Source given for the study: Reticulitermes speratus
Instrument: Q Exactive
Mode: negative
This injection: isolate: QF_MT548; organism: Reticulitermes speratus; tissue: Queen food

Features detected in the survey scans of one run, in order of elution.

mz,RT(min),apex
450.832,59.16,8.6e3
516.821,59.22,2.3e4
532.796,59.22,1.7e4
518.240,59.22,1.4e4
500.848,59.22,1.3e4
465.824,59.22,1.3e4
338.869,59.22,1.2e4
508.211,59.22,1.2e4
438.805,59.22,1.2e4
451.295,59.22,1.1e4
555.802,59.22,1.1e4
522.767,59.22,9.0e3
380.846,59.25,4.1e4
432.860,59.25,2.7e4
354.843,59.25,2.1e4
397.836,59.25,1.3e4
365.888,59.25,1.2e4
356.841,59.25,1.1e4
422.831,59.25,9.8e3
340.205,59.25,9.3e3
506.793,59.25,8.6e3
364.872,59.27,7.2e4
282.908,59.27,1.6e4
332.924,59.27,1.6e4
242.938,59.27,1.6e4
248.962,59.27,1.3e4
416.886,59.27,1.3e4
370.817,59.27,1.2e4
483.819,59.27,1.1e4
440.803,59.27,8.8e3
298.882,59.37,2.1e4
